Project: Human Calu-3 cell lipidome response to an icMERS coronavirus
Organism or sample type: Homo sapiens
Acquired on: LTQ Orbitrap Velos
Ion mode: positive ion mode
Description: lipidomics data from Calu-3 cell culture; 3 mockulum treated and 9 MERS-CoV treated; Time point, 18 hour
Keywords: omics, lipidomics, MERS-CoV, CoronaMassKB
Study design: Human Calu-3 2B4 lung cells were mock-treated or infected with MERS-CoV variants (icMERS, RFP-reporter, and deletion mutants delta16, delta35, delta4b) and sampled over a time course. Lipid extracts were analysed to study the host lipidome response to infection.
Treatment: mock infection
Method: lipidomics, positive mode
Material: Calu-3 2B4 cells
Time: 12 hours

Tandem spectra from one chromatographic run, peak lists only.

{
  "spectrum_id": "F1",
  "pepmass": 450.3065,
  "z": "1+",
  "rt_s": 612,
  "mz": [392.2793,432.4435,433.3348,394.1980,391.3985,390.2235,393.1860],
  "intensity": [1.000,0.115,0.082,0.058,0.030,0.025,0.022]
}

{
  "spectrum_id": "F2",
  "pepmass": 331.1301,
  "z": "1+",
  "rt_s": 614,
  "mz": [275.0438,174.9459,231.0163,313.1973,271.1755,227.0077,83.0620,181.0233,253.0145,148.9834,209.0799,101.0460,247.2210,255.0879],
  "intensity": [1.000,0.627,0.395,0.253,0.138,0.079,0.075,0.070,0.057,0.055,0.050,0.033,0.032,0.032]
}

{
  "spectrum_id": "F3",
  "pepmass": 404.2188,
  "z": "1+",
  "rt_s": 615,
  "mz": [386.2348,387.1863,376.2811,344.3451,320.1386,346.2865,332.2222,330.3309,347.1306,361.3091,322.3402,368.4185,233.1358,307.1252],
  "intensity": [1.000,0.631,0.331,0.246,0.244,0.142,0.138,0.133,0.124,0.099,0.087,0.084,0.083,0.083]
}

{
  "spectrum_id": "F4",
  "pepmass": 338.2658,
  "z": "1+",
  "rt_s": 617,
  "mz": [320.2878,321.2990,303.3607,302.2939,278.2239,105.0522,237.1979,292.2511,296.2291,279.2256,254.2922,291.3648,300.9119,215.1167],
  "intensity": [1.000,0.607,0.347,0.204,0.157,0.125,0.095,0.094,0.094,0.089,0.087,0.073,0.066,0.064]
}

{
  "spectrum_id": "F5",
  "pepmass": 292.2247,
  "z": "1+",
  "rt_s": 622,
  "mz": [275.2211,274.2696,257.2130,170.1745,156.0813,166.1194,194.2374,264.2062,207.1403,239.2489,208.2546,159.1825,138.9816,149.1576],
  "intensity": [1.000,0.372,0.199,0.138,0.083,0.054,0.050,0.044,0.039,0.037,0.037,0.035,0.034,0.032]
}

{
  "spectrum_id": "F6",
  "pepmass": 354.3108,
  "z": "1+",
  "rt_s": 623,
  "mz": [102.9760,336.2465,174.9772,337.2189,316.3241,318.2414,233.1352,232.1689,175.8599,297.1322,252.1348,283.1407,300.2810,165.0286],
  "intensity": [1.000,0.511,0.412,0.407,0.105,0.087,0.072,0.058,0.052,0.037,0.036,0.035,0.035,0.035]
}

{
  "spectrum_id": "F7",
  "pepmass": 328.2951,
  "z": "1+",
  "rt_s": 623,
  "mz": [310.1520,206.0894,205.0861,250.0945,105.0334,282.1203,249.0906,178.0578,172.0477,171.0442,149.0598,177.0550,234.0395,106.0369],
  "intensity": [1.000,0.651,0.408,0.304,0.189,0.120,0.102,0.098,0.096,0.094,0.078,0.076,0.064,0.058]
}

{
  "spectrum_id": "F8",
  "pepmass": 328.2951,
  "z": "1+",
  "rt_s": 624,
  "mz": [310.1709,206.0299,205.0694,311.1747,292.2194,250.1573,256.2349,255.1557,105.0487,251.0573,252.9995,252.0622,271.1758,224.1833],
  "intensity": [1.000,0.389,0.260,0.204,0.121,0.061,0.061,0.045,0.041,0.035,0.034,0.032,0.026,0.026]
}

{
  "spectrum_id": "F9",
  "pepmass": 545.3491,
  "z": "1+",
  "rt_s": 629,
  "mz": [527.5146,487.4572,469.4141,528.4865,486.7076,451.2384,373.3817,413.2842,446.5289,483.7701,482.8644,481.6931,501.2581,468.3387],
  "intensity": [1.000,0.805,0.598,0.473,0.393,0.372,0.317,0.262,0.249,0.230,0.226,0.224,0.211,0.193]
}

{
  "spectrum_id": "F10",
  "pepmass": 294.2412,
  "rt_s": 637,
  "mz": [294.2409,277.2164,179.1431,259.2059,196.1697,161.1326,241.1951,135.1169,99.0802,121.1012,151.1119,276.2324,249.2213,149.1326],
  "intensity": [1.000,0.626,0.172,0.131,0.107,0.072,0.059,0.050,0.049,0.048,0.047,0.046,0.035,0.035]
}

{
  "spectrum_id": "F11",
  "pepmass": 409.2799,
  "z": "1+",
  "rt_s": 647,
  "mz": [391.2783,392.3242,349.2612,363.2951,400.7622,311.3138,377.3720,351.2698,374.3773,187.2294,337.2526,373.3941,335.3362,321.3287],
  "intensity": [1.000,0.348,0.198,0.149,0.112,0.087,0.081,0.080,0.074,0.070,0.066,0.065,0.065,0.062]
}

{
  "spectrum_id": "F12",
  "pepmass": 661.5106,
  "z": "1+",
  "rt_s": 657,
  "mz": [522.4521,643.6110,474.4656,587.5113,549.4933],
  "intensity": [1.000,0.612,0.173,0.057,0.049]
}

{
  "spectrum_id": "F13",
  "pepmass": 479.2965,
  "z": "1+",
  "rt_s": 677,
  "mz": [461.3347,367.3227,392.2403,419.3665,462.1819,421.2722,418.6744,444.2360,325.3007,184.9202,339.2637,420.4228,318.2534,470.9969],
  "intensity": [1.000,0.953,0.414,0.333,0.332,0.213,0.134,0.127,0.126,0.124,0.123,0.119,0.112,0.111]
}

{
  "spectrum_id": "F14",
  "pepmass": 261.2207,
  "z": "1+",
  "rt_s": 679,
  "mz": [243.1729,163.0710,149.0650,135.0220,177.0951,173.0742,161.0487,187.0730,121.0217,233.1735,147.0511,175.0800,159.0374,153.0608],
  "intensity": [1.000,0.172,0.134,0.103,0.094,0.073,0.071,0.065,0.062,0.062,0.061,0.040,0.037,0.034]
}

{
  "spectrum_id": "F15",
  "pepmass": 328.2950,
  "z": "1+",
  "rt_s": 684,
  "mz": [292.2252,195.0376,311.2354,310.1521,98.9836,205.0839,243.7394,170.9872,135.1167,125.8702,227.0145,154.0839,201.8967,131.9129],
  "intensity": [1.000,0.126,0.082,0.060,0.059,0.056,0.054,0.052,0.051,0.051,0.046,0.044,0.043,0.042]
}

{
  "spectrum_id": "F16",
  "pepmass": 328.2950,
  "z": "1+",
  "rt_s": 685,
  "mz": [209.0495,310.2188,292.2364,311.1778,293.2789,253.0357,252.1307],
  "intensity": [1.000,0.186,0.148,0.117,0.031,0.030,0.022]
}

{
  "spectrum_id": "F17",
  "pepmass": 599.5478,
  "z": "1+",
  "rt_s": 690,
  "mz": [487.4412,460.3955,599.5394,488.5120,486.4435,461.4943,348.3134,140.0508,543.2090,581.4787,582.4774],
  "intensity": [1.000,0.635,0.509,0.140,0.102,0.093,0.069,0.068,0.067,0.050,0.030]
}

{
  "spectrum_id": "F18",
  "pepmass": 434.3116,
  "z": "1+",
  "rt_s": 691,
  "mz": [416.2985,417.3527,376.3027,374.2161,377.2777,378.2221,323.0640,399.3325,371.3394,335.3650,389.3600,345.3073,321.0120,375.2805],
  "intensity": [1.000,0.764,0.470,0.392,0.255,0.195,0.191,0.186,0.167,0.158,0.151,0.114,0.114,0.112]
}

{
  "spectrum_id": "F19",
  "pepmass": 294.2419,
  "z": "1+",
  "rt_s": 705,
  "mz": [294.2410,277.2164,170.1176,151.1119,259.2059,179.1431,161.1327,241.1953,135.1169,152.1072,107.0854,231.2111,196.1697,249.2214],
  "intensity": [1.000,0.892,0.230,0.223,0.201,0.129,0.125,0.104,0.094,0.093,0.090,0.084,0.082,0.079]
}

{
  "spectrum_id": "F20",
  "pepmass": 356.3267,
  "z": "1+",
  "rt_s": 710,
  "mz": [338.2804,339.2461,318.3167,300.3221,256.1557,324.2241,341.3550,296.1921,255.1938,320.3844,186.0812,325.2819,311.3747,314.1837],
  "intensity": [1.000,0.612,0.413,0.245,0.183,0.167,0.160,0.147,0.146,0.143,0.134,0.131,0.131,0.126]
}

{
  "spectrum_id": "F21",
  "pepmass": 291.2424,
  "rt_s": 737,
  "mz": [249.1901,273.1790,169.0732,274.1962,259.1780,235.0973,203.1205,151.0448,250.1104,201.1842,217.1590,245.1884,177.1737,109.1335],
  "intensity": [1.000,0.629,0.574,0.241,0.240,0.218,0.193,0.104,0.069,0.061,0.058,0.057,0.057,0.056]
}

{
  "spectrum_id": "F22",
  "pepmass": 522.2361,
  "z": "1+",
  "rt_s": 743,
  "mz": [449.0737,504.4594,505.3875,462.3545,466.1852,337.3925,464.3354,486.5502,449.6778,490.4252,377.3311,410.3981,444.5129,343.2014],
  "intensity": [1.000,0.622,0.313,0.156,0.141,0.110,0.107,0.079,0.068,0.055,0.055,0.054,0.046,0.045]
}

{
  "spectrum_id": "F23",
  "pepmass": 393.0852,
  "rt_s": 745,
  "mz": [393.0869,337.0240,308.1971,374.2441,309.2007,307.1849,375.2477,306.1817,170.1417,290.1830,163.0159,171.1447,239.0458],
  "intensity": [1.000,0.527,0.403,0.194,0.145,0.108,0.102,0.029,0.024,0.019,0.015,0.015,0.013]
}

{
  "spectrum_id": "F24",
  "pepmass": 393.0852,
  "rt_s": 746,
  "mz": [374.2578,376.2840,375.2615,337.0017,308.1703,309.1735,307.2050,290.1556,306.0968,335.2717,333.2971,289.2694,291.1538,294.1859],
  "intensity": [1.000,0.940,0.809,0.492,0.463,0.181,0.105,0.064,0.041,0.029,0.028,0.027,0.025,0.022]
}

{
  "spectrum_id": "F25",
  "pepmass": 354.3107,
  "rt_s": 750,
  "mz": [318.2481,102.9956,175.0312,336.2550,337.2081,233.0722,319.2238,309.2783,296.2766,308.2583,298.2687,310.2265,326.3299,322.2029],
  "intensity": [1.000,0.673,0.365,0.320,0.295,0.225,0.070,0.065,0.059,0.047,0.041,0.032,0.032,0.030]
}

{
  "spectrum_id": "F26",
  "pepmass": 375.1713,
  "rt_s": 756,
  "mz": [319.1096,375.1725,263.0470],
  "intensity": [1.000,0.951,0.267]
}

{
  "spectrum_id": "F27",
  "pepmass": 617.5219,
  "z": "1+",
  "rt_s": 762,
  "mz": [320.2449,559.5328,600.4229,599.4898,545.4316,598.6347,573.3761,532.3790,557.1413,543.6254,132.1734,505.0381,425.2525,529.3413],
  "intensity": [1.000,0.867,0.813,0.785,0.371,0.252,0.242,0.240,0.191,0.178,0.172,0.159,0.158,0.156]
}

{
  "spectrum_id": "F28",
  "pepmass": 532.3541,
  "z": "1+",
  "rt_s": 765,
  "mz": [487.3231,431.2629,515.3768],
  "intensity": [1.000,0.236,0.123]
}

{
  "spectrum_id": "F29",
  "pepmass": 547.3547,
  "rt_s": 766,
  "mz": [487.3531,529.4944,530.5179,362.4324,489.3840,471.5154,488.4149,392.2753,503.2871,511.3866,448.4056,506.1793,453.3995,491.5578],
  "intensity": [1.000,0.489,0.383,0.205,0.196,0.157,0.117,0.114,0.100,0.088,0.084,0.084,0.083,0.083]
}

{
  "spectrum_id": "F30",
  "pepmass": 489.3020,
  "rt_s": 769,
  "mz": [377.1783,376.1756,433.2412,375.1723,321.1159,320.1133,432.2372,319.1107],
  "intensity": [1.000,0.641,0.266,0.111,0.098,0.084,0.073,0.038]
}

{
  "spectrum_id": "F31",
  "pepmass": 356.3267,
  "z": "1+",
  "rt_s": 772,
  "mz": [318.2406,234.1208,282.1325,233.1182,149.0594,310.1879,103.0754,192.0726,162.0212,197.0225,313.8675],
  "intensity": [1.000,0.211,0.133,0.121,0.096,0.082,0.067,0.048,0.042,0.035,0.034]
}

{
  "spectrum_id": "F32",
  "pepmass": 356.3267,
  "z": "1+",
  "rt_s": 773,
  "mz": [318.2749,338.3247,234.1872,233.1837,339.3052,320.3359,300.1419,284.1815,310.3037,298.0486,283.2795,299.0988,312.1732,149.0283],
  "intensity": [1.000,0.467,0.199,0.154,0.123,0.077,0.077,0.076,0.075,0.074,0.074,0.071,0.062,0.041]
}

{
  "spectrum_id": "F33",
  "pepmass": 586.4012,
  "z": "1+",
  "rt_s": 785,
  "mz": [569.3878,487.3184,568.4577,526.3389,194.9461,527.2781,528.3582,523.3256,502.2390,578.0312,431.3865,551.4226,563.2310,499.4225],
  "intensity": [1.000,0.868,0.863,0.562,0.448,0.228,0.204,0.198,0.198,0.197,0.168,0.162,0.160,0.144]
}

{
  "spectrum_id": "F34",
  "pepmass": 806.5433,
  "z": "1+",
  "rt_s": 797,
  "mz": [509.2794,320.2565,719.4586,607.5599,729.9297,317.2234,661.3715,778.9953,558.7509,629.0597,104.9478,618.6448,494.1310,450.7066],
  "intensity": [1.000,0.649,0.137,0.095,0.035,0.035,0.034,0.032,0.031,0.031,0.030,0.029,0.029,0.029]
}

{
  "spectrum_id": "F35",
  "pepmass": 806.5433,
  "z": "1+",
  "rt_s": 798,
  "mz": [320.2073,509.2780,607.5679,788.4469,320.8245,606.6743,719.5264,605.7192,621.6781],
  "intensity": [1.000,0.488,0.125,0.076,0.039,0.029,0.024,0.023,0.022]
}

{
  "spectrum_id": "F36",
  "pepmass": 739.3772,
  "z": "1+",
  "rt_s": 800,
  "mz": [545.4673,253.1386,721.5450,679.5776,442.2827,664.3127,680.4686,722.4570,465.4157,641.7344,676.3022,424.1985,645.3862,251.1050],
  "intensity": [1.000,0.504,0.451,0.444,0.358,0.242,0.213,0.183,0.161,0.158,0.151,0.135,0.126,0.125]
}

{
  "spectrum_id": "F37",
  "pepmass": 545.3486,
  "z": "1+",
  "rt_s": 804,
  "mz": [527.4391,509.2107,308.3015,377.3191,524.3098,463.0468,526.3121,471.4037,181.1780,397.1557,355.2125,357.0547,473.1391,500.4735],
  "intensity": [1.000,0.636,0.575,0.423,0.412,0.337,0.318,0.306,0.301,0.287,0.240,0.238,0.205,0.197]
}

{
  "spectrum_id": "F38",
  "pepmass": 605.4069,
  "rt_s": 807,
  "mz": [547.3835,546.4058,265.2867,509.3149,587.4320,549.3876,545.4044,588.4385,267.2874],
  "intensity": [1.000,0.228,0.094,0.067,0.034,0.032,0.031,0.027,0.026]
}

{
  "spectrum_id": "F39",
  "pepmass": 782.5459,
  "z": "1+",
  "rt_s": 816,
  "mz": [296.1916,764.5750,279.2323,487.3948,726.5989,278.2917,431.2820,723.6198,531.4505,720.9302,261.2437,390.2428,765.7387,684.6307],
  "intensity": [1.000,0.288,0.197,0.084,0.076,0.063,0.049,0.047,0.037,0.036,0.030,0.029,0.028,0.027]
}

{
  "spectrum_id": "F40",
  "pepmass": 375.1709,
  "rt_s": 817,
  "mz": [319.1097,375.1727,263.0472],
  "intensity": [1.000,0.984,0.281]
}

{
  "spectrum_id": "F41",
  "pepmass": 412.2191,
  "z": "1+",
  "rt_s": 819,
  "mz": [355.1504,356.1584,412.2208,313.1526,369.2150,257.0900,328.1637],
  "intensity": [1.000,0.761,0.726,0.201,0.038,0.038,0.022]
}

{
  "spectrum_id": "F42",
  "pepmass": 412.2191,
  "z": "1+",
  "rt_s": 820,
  "mz": [356.1411,355.1644,369.1996,313.2007,357.1255,394.3213,352.2597],
  "intensity": [1.000,0.343,0.142,0.084,0.037,0.024,0.020]
}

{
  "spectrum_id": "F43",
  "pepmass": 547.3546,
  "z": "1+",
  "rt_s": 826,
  "mz": [487.2945,529.4499,530.4907,488.3761,538.6361,489.3421,429.2701,503.3889,500.4077,361.3178,511.1579,528.4563,392.1109,221.1822],
  "intensity": [1.000,0.293,0.142,0.108,0.097,0.046,0.046,0.044,0.042,0.031,0.030,0.029,0.029,0.026]
}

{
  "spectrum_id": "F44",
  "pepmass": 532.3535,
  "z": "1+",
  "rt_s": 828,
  "mz": [376.1758,375.1725,432.2379,320.1126,319.1096,431.2346,488.3006,195.0023],
  "intensity": [1.000,0.479,0.308,0.089,0.084,0.084,0.046,0.034]
}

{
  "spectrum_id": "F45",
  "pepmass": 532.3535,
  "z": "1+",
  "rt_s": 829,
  "mz": [488.3270,432.2467,487.3363,431.2572,516.4010],
  "intensity": [1.000,0.212,0.109,0.065,0.045]
}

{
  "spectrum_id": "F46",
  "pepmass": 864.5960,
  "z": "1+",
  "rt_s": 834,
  "mz": [567.3722,679.7402,806.4464,509.4139,777.6721,847.6333,846.4990,763.4681,813.8704,737.0865,665.4692,820.4464,634.9267,531.4540],
  "intensity": [1.000,0.660,0.655,0.314,0.229,0.203,0.144,0.110,0.105,0.100,0.090,0.077,0.074,0.074]
}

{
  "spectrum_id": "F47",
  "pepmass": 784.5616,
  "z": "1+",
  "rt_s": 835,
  "mz": [767.5762,766.5439,207.9248,298.2676,297.2550,577.6006,280.2586,697.4863,725.5308,279.2996,487.2275,724.3994,599.5308,296.2408],
  "intensity": [1.000,0.992,0.610,0.602,0.557,0.501,0.479,0.462,0.405,0.381,0.356,0.355,0.339,0.333]
}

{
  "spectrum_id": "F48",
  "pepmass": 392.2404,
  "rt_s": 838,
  "mz": [392.2452,308.1873,307.1849,306.1815,374.2444,309.1708,364.2492,290.1816],
  "intensity": [1.000,0.559,0.522,0.166,0.061,0.022,0.017,0.017]
}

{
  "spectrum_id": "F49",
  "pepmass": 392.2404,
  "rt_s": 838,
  "mz": [374.2838,308.2057,307.1989,306.2252,290.1637,309.1566,289.2057,364.3046,363.3519,224.1072],
  "intensity": [1.000,0.871,0.844,0.261,0.124,0.104,0.072,0.041,0.039,0.023]
}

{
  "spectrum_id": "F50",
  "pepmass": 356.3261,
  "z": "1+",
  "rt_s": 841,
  "mz": [338.3378,313.2328,320.3860,339.2970,234.2392,233.2769,300.1270,296.3240,318.3738,283.2519,284.3396,269.2934,299.1815,298.2203],
  "intensity": [1.000,0.792,0.408,0.339,0.265,0.220,0.213,0.179,0.133,0.120,0.120,0.103,0.100,0.092]
}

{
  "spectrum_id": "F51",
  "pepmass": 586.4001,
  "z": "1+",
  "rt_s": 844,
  "mz": [569.4551,487.3521,568.5624,526.4271,195.0135,387.4503,545.3207,551.4082,392.3727,571.4626,501.2950,542.7084,486.5592,527.3747],
  "intensity": [1.000,0.548,0.522,0.452,0.330,0.219,0.175,0.156,0.148,0.126,0.121,0.120,0.097,0.097]
}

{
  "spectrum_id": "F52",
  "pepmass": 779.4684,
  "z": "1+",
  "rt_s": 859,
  "mz": [762.3587,694.1089,761.3116,721.3483,594.6805,719.5161,737.1825,580.6150,727.5571,493.2893,745.6727,681.6005,695.2078,677.5454],
  "intensity": [1.000,0.880,0.797,0.622,0.473,0.356,0.299,0.275,0.261,0.250,0.249,0.241,0.236,0.233]
}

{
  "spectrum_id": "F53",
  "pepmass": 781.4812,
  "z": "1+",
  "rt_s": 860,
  "mz": [390.2129,764.6519,763.4414,723.5842,722.4085,697.0029,721.2791,603.7976,737.3628,509.3024,683.7333,755.3133,391.0406,746.5280],
  "intensity": [1.000,0.771,0.634,0.370,0.278,0.193,0.180,0.177,0.146,0.141,0.131,0.123,0.123,0.114]
}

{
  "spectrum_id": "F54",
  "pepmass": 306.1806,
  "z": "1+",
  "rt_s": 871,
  "mz": [289.2066,223.0657,222.0684,271.2246,288.2270,184.1441,205.1943,224.1461,183.1331,250.1520,210.1471,236.2204,208.2198,191.2124],
  "intensity": [1.000,0.624,0.464,0.383,0.147,0.126,0.098,0.087,0.079,0.078,0.076,0.063,0.047,0.046]
}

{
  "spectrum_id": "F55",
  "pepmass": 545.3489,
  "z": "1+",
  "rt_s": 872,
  "mz": [527.3912,528.2323,485.3257,487.4517,484.2994,266.2626,509.2413,486.6667,469.4290,500.4990,529.1142,488.3756,536.1381,311.1396],
  "intensity": [1.000,0.379,0.310,0.238,0.205,0.183,0.146,0.145,0.135,0.129,0.122,0.113,0.095,0.094]
}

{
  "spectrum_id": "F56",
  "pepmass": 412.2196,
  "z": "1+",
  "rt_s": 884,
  "mz": [355.1504,412.2207,356.1583,313.1526,369.2151,257.0899,328.1634],
  "intensity": [1.000,0.799,0.780,0.219,0.051,0.041,0.023]
}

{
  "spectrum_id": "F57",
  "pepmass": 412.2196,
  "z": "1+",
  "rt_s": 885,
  "mz": [356.1474,355.1785,369.1981,313.1335],
  "intensity": [1.000,0.352,0.137,0.090]
}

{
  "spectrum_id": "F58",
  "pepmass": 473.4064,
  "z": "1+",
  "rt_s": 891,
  "mz": [455.3872,456.2338,417.2404,431.4448,415.2654,465.2153,416.3472,409.0157,388.1320,247.9972,237.2469,371.2625,399.3459,341.2381],
  "intensity": [1.000,0.559,0.405,0.375,0.257,0.233,0.195,0.147,0.140,0.135,0.133,0.124,0.122,0.120]
}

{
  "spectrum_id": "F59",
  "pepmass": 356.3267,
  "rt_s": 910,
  "mz": [320.2563,227.1277,271.1843,318.2401,338.3041,286.0128,165.0919],
  "intensity": [1.000,0.061,0.036,0.035,0.029,0.024,0.023]
}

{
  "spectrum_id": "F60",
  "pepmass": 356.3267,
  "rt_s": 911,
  "mz": [320.2517,338.3487,227.1501,339.3318,321.2737,300.2099,301.1368,267.8977,282.1799,269.0492,310.3403,286.1057,318.2647,299.1753],
  "intensity": [1.000,0.212,0.198,0.167,0.065,0.041,0.036,0.031,0.030,0.028,0.027,0.027,0.026,0.024]
}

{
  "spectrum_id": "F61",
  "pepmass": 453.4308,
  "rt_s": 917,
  "mz": [312.2615,321.2372,393.2977,149.0605,379.2808,328.6527,167.8096,200.1438,170.9107,222.9386,270.8481,138.1104,103.8810],
  "intensity": [1.000,0.538,0.451,0.445,0.402,0.347,0.327,0.318,0.307,0.298,0.280,0.279,0.257]
}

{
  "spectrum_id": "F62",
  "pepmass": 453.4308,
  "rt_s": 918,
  "mz": [227.1627,226.1507,228.1718,435.3197,436.3154,393.2870,312.2312,395.2646,379.4032,397.2756,417.3612,321.2851,210.2657],
  "intensity": [1.000,0.490,0.452,0.143,0.093,0.082,0.069,0.052,0.042,0.030,0.029,0.028,0.023]
}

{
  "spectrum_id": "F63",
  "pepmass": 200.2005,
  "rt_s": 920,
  "mz": [200.2010,102.0911],
  "intensity": [1.000,0.007]
}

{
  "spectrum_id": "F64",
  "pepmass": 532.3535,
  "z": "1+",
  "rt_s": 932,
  "mz": [375.1725,431.2346,487.2977,532.3543,319.1101],
  "intensity": [1.000,0.854,0.300,0.194,0.043]
}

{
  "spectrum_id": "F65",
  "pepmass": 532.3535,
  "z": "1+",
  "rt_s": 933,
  "mz": [487.3164,431.2682,515.4382],
  "intensity": [1.000,0.275,0.032]
}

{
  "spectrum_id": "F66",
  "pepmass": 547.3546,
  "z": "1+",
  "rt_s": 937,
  "mz": [530.4343,505.2883,529.3936,487.2848,489.3149,488.2408,407.2795,538.7601],
  "intensity": [1.000,0.266,0.133,0.127,0.031,0.023,0.022,0.020]
}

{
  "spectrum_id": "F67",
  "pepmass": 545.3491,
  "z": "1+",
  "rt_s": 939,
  "mz": [183.9619,527.3470,526.3703,185.0549,485.2834,528.2510,414.8932,461.1555,266.1612],
  "intensity": [1.000,0.604,0.239,0.169,0.063,0.053,0.032,0.022,0.021]
}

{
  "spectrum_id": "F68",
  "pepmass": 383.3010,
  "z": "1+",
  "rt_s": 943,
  "mz": [365.3570,261.0957,323.1833,325.1847,251.1570,311.3767,309.2141,327.3267,347.2917,293.2679,149.0362,366.1243,247.3019,320.2618],
  "intensity": [1.000,0.436,0.227,0.214,0.181,0.152,0.140,0.099,0.090,0.086,0.072,0.064,0.060,0.060]
}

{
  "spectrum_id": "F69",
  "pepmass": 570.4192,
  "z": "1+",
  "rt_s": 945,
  "mz": [553.4620,227.1649,552.5342,509.2979,510.3582,531.3942,555.5964],
  "intensity": [1.000,0.233,0.090,0.089,0.040,0.032,0.028]
}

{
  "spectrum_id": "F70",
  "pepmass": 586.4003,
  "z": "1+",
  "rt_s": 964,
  "mz": [487.3546,526.4001,569.4890,568.4436,545.2987,530.3125,431.3865,544.1664,525.3505,527.2988,563.2620,577.6306,531.1682,529.3956],
  "intensity": [1.000,0.815,0.603,0.587,0.250,0.177,0.149,0.136,0.102,0.090,0.081,0.077,0.074,0.058]
}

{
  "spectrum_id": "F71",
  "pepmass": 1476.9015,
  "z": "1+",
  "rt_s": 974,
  "mz": [970.7272,1399.9836,1033.9912,1392.8909,1124.6978,1422.2385,1271.4103],
  "intensity": [1.000,0.692,0.464,0.303,0.296,0.261,0.128]
}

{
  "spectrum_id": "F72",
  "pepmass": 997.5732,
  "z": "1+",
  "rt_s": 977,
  "mz": [510.3589,509.3343,511.4460,980.7153,979.7262],
  "intensity": [1.000,0.595,0.424,0.114,0.021]
}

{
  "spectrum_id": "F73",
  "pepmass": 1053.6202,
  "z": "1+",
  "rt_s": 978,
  "mz": [546.3951,993.7751,1036.0400,509.3712,485.5148,997.6191,995.1048,992.5549,531.3315,1044.1986,717.6323,355.1774,1022.0681,545.2167],
  "intensity": [1.000,0.375,0.262,0.240,0.171,0.161,0.122,0.112,0.109,0.109,0.102,0.099,0.098,0.098]
}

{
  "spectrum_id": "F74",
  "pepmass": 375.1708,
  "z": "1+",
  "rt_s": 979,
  "mz": [319.1097,375.1727,263.0471],
  "intensity": [1.000,0.580,0.457]
}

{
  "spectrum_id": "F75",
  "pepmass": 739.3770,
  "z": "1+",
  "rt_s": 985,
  "mz": [545.3725,721.6304,679.4568,681.4469,641.5450,695.5078,654.3104,409.3124,572.1046,599.3796,335.2115,704.4293,407.4375,733.3252],
  "intensity": [1.000,0.918,0.521,0.473,0.410,0.241,0.235,0.201,0.190,0.180,0.179,0.168,0.165,0.164]
}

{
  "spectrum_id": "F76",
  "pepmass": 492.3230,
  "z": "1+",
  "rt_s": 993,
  "mz": [195.0361,116.9678,380.2480,128.9531,353.1759,391.7870,376.1138,406.1051,114.9046],
  "intensity": [1.000,0.200,0.176,0.117,0.115,0.066,0.063,0.061,0.059]
}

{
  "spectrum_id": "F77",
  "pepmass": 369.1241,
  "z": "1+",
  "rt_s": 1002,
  "mz": [351.3463,327.0695,297.3185,291.2221,313.1674,309.1741,279.2568,350.2640,352.3691,315.2373,295.1489,328.1511,333.3840,311.2816],
  "intensity": [1.000,0.901,0.543,0.284,0.251,0.201,0.199,0.123,0.108,0.098,0.093,0.088,0.080,0.078]
}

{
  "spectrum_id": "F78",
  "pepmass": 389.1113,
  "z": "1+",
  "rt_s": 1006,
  "mz": [255.2321,256.2360,269.2472,333.1060,371.2559,123.0409,371.2798,331.2621,123.1160,345.4178,111.1161,91.8757,127.8970],
  "intensity": [1.000,0.221,0.121,0.069,0.055,0.053,0.046,0.046,0.037,0.032,0.031,0.030,0.027]
}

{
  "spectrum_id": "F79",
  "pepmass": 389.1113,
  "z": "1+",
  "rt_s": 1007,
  "mz": [371.2666,255.3202,333.1248,372.3177,269.2830,256.1880,329.2629,277.2350,123.0360,331.3047,353.3785,343.3168,207.1444,315.2055],
  "intensity": [1.000,0.979,0.581,0.227,0.213,0.189,0.158,0.139,0.119,0.110,0.106,0.082,0.071,0.065]
}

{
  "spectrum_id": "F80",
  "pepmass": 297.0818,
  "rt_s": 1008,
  "mz": [281.0764,279.2134,280.3126,219.0977,137.1279,262.2426,251.2023,151.0780,108.9525],
  "intensity": [1.000,0.502,0.166,0.056,0.033,0.030,0.027,0.024,0.022]
}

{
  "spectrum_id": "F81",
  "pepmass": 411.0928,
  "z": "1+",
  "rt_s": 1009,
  "mz": [354.2942,393.3378,355.3405,395.4126,392.4675,217.0676,396.4406,394.4494,351.3441,339.4033,402.4853,256.2799,375.3075,379.2406],
  "intensity": [1.000,0.529,0.412,0.303,0.234,0.184,0.145,0.126,0.089,0.078,0.076,0.067,0.066,0.064]
}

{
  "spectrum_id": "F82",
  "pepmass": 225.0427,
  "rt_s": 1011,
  "mz": [207.2343,209.0648,208.1738,123.0651,165.1854,189.1879,183.1018,197.1455,111.0410,179.2066,136.9732,123.9691,109.1170,151.1357],
  "intensity": [1.000,0.423,0.177,0.160,0.129,0.126,0.100,0.075,0.072,0.069,0.068,0.065,0.058,0.057]
}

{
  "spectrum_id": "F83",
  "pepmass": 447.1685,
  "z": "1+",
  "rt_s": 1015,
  "mz": [335.1266,391.0724,279.1052,271.1532,258.9435,289.0464,429.3381,215.0643,222.9748,141.0012,431.0417,241.0856,307.1288,389.2983],
  "intensity": [1.000,0.968,0.228,0.143,0.142,0.140,0.130,0.122,0.120,0.101,0.100,0.064,0.054,0.046]
}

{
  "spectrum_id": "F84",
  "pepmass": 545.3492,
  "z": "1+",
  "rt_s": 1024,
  "mz": [485.2617,527.3760,528.3728,459.2726,487.2083,489.2203,385.2180,501.2265,183.9637,510.4430,513.4115,207.9554,461.1764,523.3569],
  "intensity": [1.000,0.821,0.438,0.422,0.254,0.216,0.115,0.114,0.089,0.089,0.083,0.069,0.067,0.065]
}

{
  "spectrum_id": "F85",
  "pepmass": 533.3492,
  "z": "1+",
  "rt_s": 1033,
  "mz": [515.4236,488.1086,525.0031,194.9629,477.2247,516.5094,473.2661,441.3970,475.2772,474.1292,390.2831,347.3972,379.3970,497.3571],
  "intensity": [1.000,0.715,0.662,0.475,0.423,0.405,0.325,0.258,0.254,0.252,0.217,0.115,0.108,0.105]
}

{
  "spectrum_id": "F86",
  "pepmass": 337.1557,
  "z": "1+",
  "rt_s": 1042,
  "mz": [319.2926,301.2936,279.2908,320.3343,263.1859,291.2971,277.3214,281.2408,191.1850,215.0787,151.1934,225.2546,295.2706,209.0859],
  "intensity": [1.000,0.102,0.091,0.080,0.079,0.077,0.069,0.064,0.060,0.053,0.053,0.052,0.051,0.048]
}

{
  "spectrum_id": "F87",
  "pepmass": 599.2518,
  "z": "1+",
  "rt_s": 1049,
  "mz": [543.1909,313.1202,599.2535,184.0734,487.1280,369.1826,283.1094,181.0263,227.0469,257.0583,331.1300,175.0157,185.0767],
  "intensity": [1.000,0.537,0.312,0.212,0.175,0.168,0.099,0.046,0.044,0.029,0.028,0.025,0.023]
}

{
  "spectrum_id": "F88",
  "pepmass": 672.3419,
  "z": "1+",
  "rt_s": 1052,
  "mz": [655.5140,617.3490,654.5165,616.5739,653.8310,588.3322,612.1226,627.9705,519.4321,636.3052,614.6991,553.6948,497.4537,417.3376],
  "intensity": [1.000,0.952,0.505,0.099,0.094,0.093,0.087,0.079,0.074,0.074,0.065,0.064,0.059,0.057]
}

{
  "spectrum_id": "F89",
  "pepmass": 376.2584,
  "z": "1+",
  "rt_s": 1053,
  "mz": [320.1436,358.2835,359.2731,293.1852,302.1708,319.1123,303.2316,316.1372,317.0876,292.0504,294.1407,330.9082,290.8891,295.0661],
  "intensity": [1.000,0.944,0.715,0.563,0.301,0.188,0.137,0.125,0.101,0.100,0.095,0.081,0.081,0.074]
}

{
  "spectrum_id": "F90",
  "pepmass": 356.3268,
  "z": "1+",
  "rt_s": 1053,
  "mz": [320.2569,338.3102,286.0096,123.8794,308.3130,103.0744,325.8489,225.1699,186.9945,223.2011,291.3102],
  "intensity": [1.000,0.274,0.237,0.142,0.142,0.137,0.136,0.132,0.126,0.122,0.119]
}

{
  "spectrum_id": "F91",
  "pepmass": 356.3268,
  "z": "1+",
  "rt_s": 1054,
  "mz": [338.4194,320.3638,339.3305,296.1700,288.0090,300.2484,285.3036,264.2807,309.1671,274.2702,347.2776,321.3921,313.2526,172.2236],
  "intensity": [1.000,0.691,0.498,0.292,0.185,0.106,0.085,0.084,0.081,0.077,0.075,0.073,0.072,0.071]
}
